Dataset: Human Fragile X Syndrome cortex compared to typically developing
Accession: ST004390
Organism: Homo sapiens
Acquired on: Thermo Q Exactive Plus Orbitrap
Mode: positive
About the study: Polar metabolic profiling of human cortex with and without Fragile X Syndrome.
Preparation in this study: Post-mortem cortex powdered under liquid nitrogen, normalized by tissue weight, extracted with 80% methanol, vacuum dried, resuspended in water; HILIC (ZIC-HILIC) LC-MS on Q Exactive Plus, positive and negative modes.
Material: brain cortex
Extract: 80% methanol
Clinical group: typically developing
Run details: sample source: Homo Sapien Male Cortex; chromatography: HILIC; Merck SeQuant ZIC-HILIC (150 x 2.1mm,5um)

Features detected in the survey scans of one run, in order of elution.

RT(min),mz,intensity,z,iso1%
15.73,140.004,4.1e4,-,-
15.73,260.193,3.1e4,-,-
15.73,284.294,3.1e4,-,-
15.75,235.184,3.1e4,-,-
15.75,249.185,3.1e4,-,-
15.78,123.117,3.5e4,-,-
15.80,101.108,5.4e4,-,-
15.80,118.091,4.4e4,-,-
15.80,145.986,4.0e4,-,-
15.80,208.133,3.5e4,-,-
15.80,226.180,3.3e4,-,-
15.80,141.102,3.3e4,-,-
15.83,186.185,4.6e4,-,-
15.85,93.070,3.7e4,-,-
15.85,73.077,3.2e4,-,-
15.87,98.072,4.0e4,-,-
15.87,127.123,4.0e4,-,-
15.87,220.133,3.7e4,-,-
15.87,125.020,3.4e4,-,-
15.87,151.075,3.2e4,-,-
15.87,185.082,3.1e4,-,-
15.90,215.154,5.3e5,-,-
15.90,129.048,6.6e4,-,-
15.90,151.087,3.6e4,-,-
15.90,187.107,3.2e4,-,-
15.90,167.107,3.2e4,-,-
15.92,180.102,3.7e4,-,-
15.92,173.081,3.4e4,-,-
15.95,140.004,3.3e4,-,-
15.95,131.064,2.8e4,-,-
15.97,153.091,5.2e4,-,-
16.00,158.083,1.1e5,-,-
16.00,144.066,4.6e4,-,-
16.00,155.118,3.1e4,-,-
16.02,212.105,5.2e4,-,-
16.02,383.217,3.0e4,-,-
16.04,108.056,2.8e4,-,-
16.07,137.060,3.3e4,-,-
16.09,325.143,4.5e4,-,-
16.09,136.087,3.6e4,-,-
16.12,129.070,3.8e4,-,-
16.12,73.077,3.7e4,-,-
16.12,146.154,3.0e4,-,-
16.12,157.086,2.9e4,-,-
16.14,142.159,3.4e4,-,-
16.14,196.126,3.0e4,-,-
16.17,166.046,3.0e4,-,-
16.19,208.133,3.2e4,-,-
16.19,130.142,2.9e4,-,-
16.22,223.096,3.8e4,-,-
16.24,74.099,3.8e4,-,-
16.24,129.048,3.6e4,-,-
16.24,88.079,3.5e4,-,-
16.26,229.235,3.5e4,-,-
16.29,284.294,3.2e4,-,-
16.29,112.051,3.1e4,-,-
16.31,933.997,5.7e4,-,-
16.31,100.040,3.5e4,-,-
16.36,171.142,2.8e4,-,-
